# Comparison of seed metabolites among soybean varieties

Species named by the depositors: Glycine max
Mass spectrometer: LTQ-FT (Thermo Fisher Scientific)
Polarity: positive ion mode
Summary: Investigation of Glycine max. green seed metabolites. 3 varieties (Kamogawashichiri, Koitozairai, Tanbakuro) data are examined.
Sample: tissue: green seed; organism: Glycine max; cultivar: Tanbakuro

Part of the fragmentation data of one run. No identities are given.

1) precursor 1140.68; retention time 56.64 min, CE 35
{"mass": [1010.59, 1011.56, 1053.66, 1054.69, 1081.67, 1082.71, 1083.69, 1084.63, 1111.67, 1121.65, 1122.72, 1123.73, 1124.75], "h": [5, 2, 3, 2, 100, 54, 20, 5, 3, 37, 21, 10, 3]}

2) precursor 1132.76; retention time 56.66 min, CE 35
{"mass": [665.44, 1043.45, 1101.45], "h": [3, 5, 100]}

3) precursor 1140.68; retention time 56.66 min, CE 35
{"mass": [1010.68, 1011.69, 1053.63, 1054.66, 1081.59, 1082.66, 1083.70, 1084.75, 1111.70, 1121.69, 1122.62, 1123.69, 1124.79], "h": [5, 2, 3, 3, 100, 59, 20, 7, 3, 38, 23, 9, 3]}

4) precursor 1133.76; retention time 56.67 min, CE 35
{"mass": [665.33, 1043.41, 1044.55, 1101.47, 1102.47], "h": [2, 2, 2, 100, 42]}

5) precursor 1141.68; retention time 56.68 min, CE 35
{"mass": [1010.49, 1011.67, 1053.61, 1054.50, 1081.67, 1082.70, 1083.67, 1084.63, 1111.69, 1112.63, 1121.69, 1122.68, 1123.70, 1124.65], "h": [4, 2, 2, 3, 100, 60, 22, 7, 5, 3, 33, 26, 12, 4]}

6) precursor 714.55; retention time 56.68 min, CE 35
{"mass": [516.54, 534.39, 573.52, 574.55, 615.44, 696.36, 697.46], "h": [3, 15, 25, 10, 2, 100, 4]}

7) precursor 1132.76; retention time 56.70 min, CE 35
{"mass": [665.40, 970.60, 1043.50, 1101.44, 1102.45], "h": [3, 4, 4, 100, 3]}

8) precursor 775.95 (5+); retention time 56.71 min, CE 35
{"mass": [733.47, 749.74, 750.75, 755.51, 756.51, 761.18, 894.20, 895.12, 897.86, 898.91, 901.78, 903.30, 913.05, 916.66, 920.71, 925.76, 926.85, 927.52, 930.23, 930.99, 932.91, 936.92, 937.61, 938.35, 940.32, 941.40, 942.28, 943.16, 944.78, 945.47, 946.35, 947.19, 951.93, 952.69], "h": [4, 10, 5, 3, 4, 8, 4, 2, 4, 4, 3, 3, 2, 4, 3, 2, 11, 12, 5, 3, 2, 56, 22, 8, 4, 11, 11, 3, 100, 81, 7, 3, 37, 9]}

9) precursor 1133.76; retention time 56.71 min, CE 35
{"mass": [1020.03, 1043.34, 1101.47, 1102.47], "h": [3, 4, 100, 46]}

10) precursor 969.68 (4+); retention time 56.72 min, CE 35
{"mass": [890.32, 916.32, 918.98, 920.15, 922.49, 923.42, 924.35, 925.30, 930.51, 933.04, 936.95, 937.93, 940.87, 945.03, 945.95, 947.20, 951.23, 952.13, 1139.38, 1140.17, 1146.45, 1186.35, 1187.13, 1188.05, 1192.08, 1195.85, 1197.14, 1198.35, 1201.13, 1201.92, 1226.45, 1235.69, 1236.59, 1250.79, 1259.23, 1260.32], "h": [13, 18, 22, 11, 13, 100, 10, 10, 11, 20, 25, 16, 11, 28, 12, 23, 16, 26, 21, 18, 15, 19, 18, 11, 44, 14, 10, 13, 55, 84, 10, 11, 10, 11, 48, 17]}

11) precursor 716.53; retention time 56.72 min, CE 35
{"mass": [534.42, 535.48, 552.15, 553.15, 572.88, 573.50, 574.66, 575.53, 576.51, 696.44, 697.44, 698.51], "h": [8, 10, 4, 3, 2, 32, 15, 100, 36, 42, 72, 19]}

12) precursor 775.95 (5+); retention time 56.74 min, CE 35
{"mass": [756.21, 761.12, 916.63, 923.19, 927.27, 928.02, 929.94, 936.57, 937.36, 938.17, 940.48, 941.50, 942.51, 945.13, 951.63, 952.40], "h": [2, 3, 2, 2, 11, 2, 3, 10, 25, 4, 4, 8, 3, 100, 9, 18]}

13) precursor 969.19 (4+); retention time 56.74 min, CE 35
{"mass": [893.64, 898.42, 916.18, 918.57, 923.02, 923.96, 939.48, 944.84, 946.33, 947.34, 950.98, 952.04, 1129.92, 1138.92, 1139.62, 1140.38, 1145.87, 1163.78, 1168.97, 1173.09, 1181.07, 1186.55, 1191.96, 1192.98, 1197.32, 1201.44, 1202.29, 1203.00, 1221.54, 1248.85, 1249.85, 1250.69, 1253.09, 1253.88, 1259.26, 1260.20], "h": [8, 13, 9, 28, 60, 27, 17, 35, 14, 8, 20, 15, 14, 13, 17, 9, 10, 11, 10, 11, 8, 17, 28, 11, 11, 100, 16, 19, 12, 10, 14, 9, 16, 8, 25, 16]}

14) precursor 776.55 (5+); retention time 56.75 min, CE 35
{"mass": [749.54, 750.35, 760.81, 894.26, 916.96, 926.80, 927.47, 930.45, 936.94, 937.85, 938.70, 940.80, 941.68, 943.10, 944.46, 945.22, 946.62, 951.79, 952.65], "h": [3, 2, 2, 3, 3, 5, 6, 5, 31, 11, 2, 7, 8, 3, 9, 100, 2, 21, 8]}

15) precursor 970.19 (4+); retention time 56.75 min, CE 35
{"mass": [894.51, 899.94, 911.42, 916.29, 918.69, 922.90, 923.69, 936.81, 937.68, 938.57, 940.24, 941.16, 943.96, 945.07, 946.12, 946.97, 950.85, 952.62, 1130.31, 1139.70, 1155.89, 1186.83, 1192.06, 1193.21, 1195.09, 1195.94, 1201.06, 1201.75, 1202.43, 1235.76, 1249.71, 1250.74, 1254.41, 1259.03, 1260.08, 1268.35], "h": [16, 15, 16, 26, 54, 55, 97, 26, 20, 16, 25, 20, 15, 31, 25, 30, 17, 16, 14, 38, 26, 28, 40, 39, 15, 15, 90, 100, 44, 25, 21, 16, 16, 19, 32, 17]}

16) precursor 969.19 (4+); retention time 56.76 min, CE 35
{"mass": [912.23, 916.86, 918.78, 919.75, 922.79, 923.52, 927.31, 928.31, 930.79, 933.24, 937.72, 939.73, 940.75, 942.09, 944.83, 951.80, 1138.86, 1139.62, 1140.59, 1186.60, 1187.69, 1190.14, 1191.42, 1192.98, 1195.56, 1196.41, 1197.66, 1201.49, 1202.45, 1215.61, 1216.42, 1248.90, 1250.08, 1254.55, 1259.22, 1260.07], "h": [7, 11, 6, 11, 18, 41, 7, 7, 8, 9, 9, 7, 20, 13, 39, 22, 7, 8, 11, 14, 13, 7, 13, 15, 8, 7, 13, 100, 30, 8, 7, 12, 12, 10, 15, 14]}

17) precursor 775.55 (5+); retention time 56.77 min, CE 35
{"mass": [749.73, 756.55, 760.89, 894.57, 926.90, 927.57, 930.29, 932.57, 936.30, 937.05, 937.88, 938.73, 940.40, 941.36, 942.29, 945.21, 951.76, 952.53], "h": [3, 3, 3, 3, 6, 8, 3, 3, 3, 28, 9, 2, 4, 7, 8, 100, 14, 15]}

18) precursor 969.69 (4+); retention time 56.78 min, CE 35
{"mass": [911.81, 916.45, 918.45, 922.62, 923.31, 926.66, 927.70, 930.29, 932.88, 933.78, 937.01, 937.95, 940.17, 944.34, 945.24, 946.40, 950.70, 951.79, 1146.27, 1186.19, 1186.95, 1192.13, 1192.91, 1195.55, 1196.57, 1197.63, 1200.96, 1201.75, 1202.93, 1235.89, 1253.27, 1254.05, 1259.26, 1259.92, 1260.67, 1268.92], "h": [11, 11, 24, 17, 46, 13, 11, 10, 12, 9, 15, 16, 11, 24, 24, 20, 10, 16, 8, 12, 17, 18, 12, 11, 8, 12, 27, 100, 14, 8, 8, 11, 18, 21, 8, 16]}

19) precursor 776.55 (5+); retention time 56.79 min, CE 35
{"mass": [750.17, 755.69, 756.47, 760.87, 894.20, 895.09, 902.68, 923.04, 926.99, 927.65, 930.08, 936.78, 937.51, 938.62, 940.41, 941.47, 944.56, 945.22, 946.11, 951.42, 952.05, 952.91, 958.54], "h": [6, 3, 3, 3, 2, 4, 2, 3, 9, 7, 5, 25, 29, 3, 4, 12, 26, 100, 15, 4, 26, 6, 2]}

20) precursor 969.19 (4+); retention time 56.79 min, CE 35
{"mass": [898.67, 918.67, 920.54, 923.04, 923.86, 927.07, 937.40, 940.34, 942.18, 944.17, 945.02, 946.20, 947.13, 950.89, 954.08, 1133.97, 1139.30, 1158.45, 1162.48, 1186.66, 1192.18, 1193.39, 1196.41, 1201.49, 1202.35, 1203.01, 1204.38, 1206.95, 1216.52, 1217.16, 1249.67, 1250.59, 1253.18, 1254.15, 1259.50, 1260.41], "h": [19, 27, 15, 37, 23, 13, 10, 20, 14, 16, 21, 10, 16, 9, 17, 9, 24, 11, 11, 20, 31, 12, 17, 100, 36, 12, 10, 10, 11, 16, 15, 12, 12, 15, 24, 11]}

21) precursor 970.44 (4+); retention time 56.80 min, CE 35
{"mass": [898.45, 916.25, 918.65, 922.90, 923.55, 927.46, 932.76, 936.79, 937.56, 940.22, 941.29, 944.91, 946.18, 951.38, 952.22, 1130.83, 1139.46, 1140.57, 1169.46, 1186.04, 1187.15, 1190.93, 1191.91, 1192.81, 1195.52, 1196.69, 1200.80, 1201.53, 1202.49, 1236.59, 1244.25, 1254.51, 1259.29, 1260.19, 1261.03, 1268.71], "h": [8, 20, 36, 49, 55, 9, 9, 11, 20, 15, 8, 32, 17, 26, 8, 9, 31, 10, 9, 9, 20, 8, 32, 27, 19, 8, 11, 100, 34, 8, 8, 16, 32, 28, 11, 9]}

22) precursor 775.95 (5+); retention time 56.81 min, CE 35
{"mass": [749.96, 756.19, 894.38, 912.13, 916.55, 927.04, 927.68, 930.40, 933.23, 937.22, 938.48, 941.17, 942.11, 944.51, 945.25, 947.40, 951.84, 952.72], "h": [7, 2, 2, 2, 2, 7, 6, 4, 2, 42, 3, 9, 6, 13, 100, 3, 25, 6]}

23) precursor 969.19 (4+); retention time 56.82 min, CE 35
{"mass": [911.50, 915.76, 918.22, 919.16, 923.22, 924.11, 933.00, 937.81, 939.17, 940.25, 941.07, 942.31, 944.97, 946.55, 950.44, 951.26, 952.17, 1130.51, 1140.52, 1147.70, 1180.97, 1186.93, 1192.18, 1195.37, 1197.60, 1198.49, 1200.53, 1201.48, 1202.55, 1235.33, 1236.05, 1248.67, 1253.59, 1259.32, 1260.14, 1268.77], "h": [15, 7, 9, 16, 88, 14, 7, 9, 7, 11, 14, 10, 20, 17, 8, 12, 8, 8, 18, 9, 11, 14, 34, 9, 13, 8, 7, 100, 24, 7, 9, 9, 7, 19, 18, 9]}

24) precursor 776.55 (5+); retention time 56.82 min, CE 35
{"mass": [749.66, 750.65, 755.98, 760.93, 894.44, 898.48, 902.74, 904.80, 912.68, 916.63, 922.99, 926.91, 927.58, 932.94, 936.92, 937.68, 939.93, 940.73, 941.70, 944.87, 945.65, 951.76, 952.37, 953.00], "h": [5, 3, 3, 2, 7, 3, 3, 2, 3, 3, 3, 8, 6, 2, 35, 21, 4, 4, 10, 100, 62, 21, 12, 8]}

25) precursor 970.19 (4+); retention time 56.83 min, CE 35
{"mass": [916.20, 918.49, 919.18, 921.02, 922.43, 923.33, 927.24, 932.67, 933.99, 937.42, 938.31, 939.58, 940.43, 941.62, 944.90, 945.79, 946.83, 950.98, 951.79, 1139.63, 1140.43, 1167.93, 1186.70, 1187.55, 1192.13, 1193.16, 1195.61, 1197.55, 1200.85, 1201.64, 1202.55, 1235.52, 1250.60, 1253.61, 1259.34, 1260.15], "h": [9, 8, 15, 8, 16, 82, 9, 8, 9, 16, 16, 14, 14, 10, 26, 14, 16, 13, 15, 19, 14, 8, 17, 9, 27, 13, 12, 10, 19, 100, 35, 11, 13, 11, 23, 26]}

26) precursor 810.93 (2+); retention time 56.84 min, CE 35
{"mass": [308.21, 456.29, 538.46, 657.77, 666.11, 666.97, 671.26, 680.16, 681.04, 722.71, 723.56, 727.61, 736.61, 737.49, 788.16, 789.85, 793.14, 794.15, 795.01, 994.50, 995.40, 1065.53, 1066.56, 1164.57, 1165.60, 1166.63, 1221.60, 1222.68, 1223.68], "h": [4, 3, 3, 2, 21, 6, 3, 61, 14, 19, 6, 6, 100, 27, 20, 2, 8, 6, 2, 6, 3, 8, 6, 19, 12, 6, 8, 7, 3]}

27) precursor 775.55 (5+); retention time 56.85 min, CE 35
{"mass": [744.75, 749.71, 750.47, 755.99, 760.69, 894.58, 902.75, 912.60, 922.81, 927.20, 928.23, 930.30, 932.64, 936.43, 937.20, 940.53, 941.14, 942.18, 944.99, 945.88, 947.63, 951.92, 952.67], "h": [2, 6, 3, 3, 3, 2, 2, 2, 3, 10, 2, 3, 3, 4, 33, 3, 6, 12, 100, 8, 2, 20, 5]}

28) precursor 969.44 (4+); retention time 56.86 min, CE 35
{"mass": [893.73, 897.81, 904.46, 911.82, 918.22, 923.19, 923.98, 929.44, 937.83, 939.40, 941.26, 944.97, 945.89, 950.79, 951.72, 1130.24, 1139.70, 1155.39, 1159.56, 1191.59, 1192.46, 1193.18, 1195.62, 1200.95, 1201.80, 1202.57, 1217.39, 1230.27, 1231.47, 1249.24, 1253.30, 1254.18, 1256.05, 1259.39, 1260.33, 1269.24], "h": [11, 11, 10, 13, 12, 100, 26, 12, 24, 14, 16, 39, 17, 18, 16, 12, 19, 11, 14, 17, 36, 18, 18, 61, 69, 18, 15, 10, 10, 14, 15, 11, 10, 20, 14, 13]}

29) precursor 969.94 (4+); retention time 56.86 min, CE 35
{"mass": [873.14, 893.21, 898.42, 901.04, 908.44, 911.53, 917.19, 918.91, 923.05, 923.86, 927.56, 932.62, 939.71, 940.35, 944.91, 945.83, 947.17, 951.58, 1085.24, 1130.23, 1138.98, 1140.00, 1146.08, 1169.33, 1174.54, 1178.08, 1186.87, 1187.71, 1188.37, 1192.16, 1201.28, 1202.11, 1248.61, 1249.67, 1253.52, 1259.66], "h": [13, 9, 13, 23, 9, 17, 10, 13, 59, 33, 14, 11, 10, 13, 19, 16, 15, 9, 11, 16, 16, 17, 10, 20, 10, 11, 19, 8, 10, 22, 100, 89, 8, 19, 9, 14]}

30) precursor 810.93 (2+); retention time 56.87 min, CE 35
{"mass": [308.31, 407.31, 421.29, 456.37, 538.55, 555.47, 665.86, 666.69, 671.59, 679.83, 680.59, 681.65, 688.57, 714.42, 722.46, 723.23, 727.71, 728.44, 736.36, 737.11, 738.08, 787.88, 788.56, 793.32, 794.18, 994.45, 995.47, 1065.56, 1066.54, 1137.58, 1164.58, 1165.66, 1166.77, 1221.62, 1222.66, 1223.71], "h": [6, 3, 3, 4, 3, 3, 17, 22, 3, 53, 59, 4, 3, 3, 19, 13, 9, 5, 90, 100, 11, 12, 18, 12, 3, 8, 3, 13, 8, 3, 29, 23, 7, 15, 10, 3]}

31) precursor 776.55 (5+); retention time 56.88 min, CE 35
{"mass": [733.20, 749.98, 750.65, 755.71, 756.77, 761.25, 894.26, 895.35, 898.71, 901.24, 902.61, 912.68, 925.60, 926.93, 928.00, 930.40, 933.14, 936.94, 937.86, 938.65, 940.39, 941.43, 942.28, 944.88, 945.65, 951.95, 952.71], "h": [3, 9, 3, 5, 4, 4, 2, 3, 2, 2, 3, 3, 2, 10, 7, 3, 4, 39, 17, 4, 5, 10, 4, 100, 43, 31, 11]}

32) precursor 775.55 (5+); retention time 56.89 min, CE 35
{"mass": [749.87, 750.62, 756.22, 761.17, 894.98, 898.49, 927.51, 930.04, 932.91, 936.96, 937.89, 940.38, 941.24, 942.12, 945.17, 951.66, 952.36], "h": [4, 3, 4, 4, 2, 3, 6, 3, 3, 32, 14, 3, 6, 8, 100, 8, 14]}

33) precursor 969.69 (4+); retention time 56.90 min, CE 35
{"mass": [916.34, 918.36, 919.38, 922.78, 923.51, 930.11, 932.94, 936.75, 937.97, 940.16, 941.11, 944.18, 945.04, 946.30, 950.87, 951.72, 1139.46, 1140.51, 1146.29, 1168.30, 1186.46, 1191.18, 1192.54, 1195.82, 1197.44, 1201.28, 1202.10, 1203.13, 1216.41, 1243.81, 1250.01, 1250.64, 1254.08, 1259.12, 1259.80, 1268.51], "h": [16, 9, 17, 43, 51, 8, 10, 23, 15, 11, 10, 11, 19, 27, 14, 16, 14, 16, 13, 12, 14, 9, 31, 12, 13, 100, 54, 13, 8, 9, 8, 15, 11, 14, 14, 10]}

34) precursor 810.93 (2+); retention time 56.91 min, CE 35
{"mass": [308.17, 456.20, 538.45, 555.35, 665.91, 666.59, 679.24, 679.90, 680.60, 681.97, 714.70, 722.69, 723.69, 727.83, 728.66, 736.39, 737.06, 738.05, 780.68, 787.93, 788.68, 793.18, 793.87, 794.61, 994.48, 995.40, 1065.54, 1066.67, 1136.47, 1164.61, 1165.64, 1166.60, 1221.65, 1222.63, 1223.76, 1358.61], "h": [5, 3, 4, 3, 18, 15, 3, 47, 56, 4, 3, 31, 5, 12, 4, 83, 100, 9, 2, 17, 18, 12, 6, 3, 6, 6, 11, 8, 4, 32, 17, 7, 14, 9, 3, 3]}

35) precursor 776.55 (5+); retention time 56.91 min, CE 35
{"mass": [749.72, 750.82, 756.74, 894.49, 898.35, 902.21, 912.62, 916.99, 927.17, 928.05, 930.22, 932.52, 936.78, 937.62, 940.34, 941.04, 941.74, 942.63, 944.87, 945.67, 951.67, 952.47], "h": [6, 4, 2, 4, 4, 4, 3, 2, 10, 4, 4, 4, 24, 33, 4, 4, 6, 2, 100, 49, 18, 17]}

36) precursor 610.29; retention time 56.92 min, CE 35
{"mass": [192.13, 195.11, 224.34, 236.29, 348.13, 365.30, 366.37, 368.16, 395.32, 396.77, 397.38, 398.36, 399.40, 434.26, 436.21, 437.39, 448.27, 449.25, 450.22, 577.33, 578.37, 579.38, 591.48, 592.40], "h": [2, 16, 2, 9, 3, 14, 5, 15, 5, 20, 91, 26, 4, 3, 13, 3, 100, 29, 4, 23, 9, 2, 4, 4]}

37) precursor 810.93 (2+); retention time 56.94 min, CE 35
{"mass": [308.17, 456.20, 538.43, 666.10, 666.97, 671.54, 680.14, 681.08, 722.58, 723.58, 727.76, 728.66, 736.64, 737.58, 788.18, 789.15, 793.24, 793.93, 994.45, 1065.53, 1066.52, 1164.65, 1165.62, 1166.74, 1221.65, 1222.59], "h": [3, 3, 3, 18, 5, 2, 56, 9, 14, 3, 5, 3, 100, 19, 20, 4, 5, 5, 4, 9, 4, 20, 13, 3, 8, 7]}

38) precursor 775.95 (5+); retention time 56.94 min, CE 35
{"mass": [749.87, 755.52, 898.48, 901.71, 902.47, 916.62, 927.07, 927.83, 933.01, 936.76, 937.45, 938.18, 940.39, 941.22, 942.07, 944.29, 945.11, 947.72, 951.48, 952.14], "h": [8, 3, 2, 4, 2, 2, 8, 3, 2, 27, 11, 2, 7, 6, 7, 5, 100, 3, 8, 23]}

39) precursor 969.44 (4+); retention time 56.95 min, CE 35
{"mass": [871.33, 894.42, 917.58, 918.28, 919.04, 920.16, 920.80, 923.36, 924.47, 930.11, 933.46, 936.78, 937.79, 938.78, 941.85, 945.78, 1117.99, 1139.06, 1140.56, 1147.15, 1168.07, 1187.36, 1192.05, 1192.90, 1195.52, 1197.65, 1201.22, 1202.08, 1202.85, 1235.92, 1249.61, 1250.52, 1253.41, 1259.19, 1260.13, 1268.81], "h": [15, 20, 14, 17, 28, 25, 15, 56, 17, 20, 16, 17, 23, 14, 12, 20, 13, 23, 12, 12, 11, 16, 30, 29, 12, 13, 100, 51, 16, 11, 33, 14, 13, 19, 28, 25]}

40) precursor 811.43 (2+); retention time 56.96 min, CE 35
{"mass": [308.31, 538.34, 665.91, 666.56, 671.49, 680.12, 680.97, 681.67, 722.64, 723.62, 727.72, 728.40, 736.64, 737.58, 788.14, 789.06, 793.63, 994.49, 995.49, 1065.52, 1066.52, 1164.59, 1165.65, 1166.74, 1221.59, 1222.70, 1223.71], "h": [3, 2, 8, 8, 3, 56, 13, 3, 14, 4, 5, 2, 100, 21, 19, 4, 7, 3, 2, 8, 5, 17, 11, 2, 8, 6, 2]}
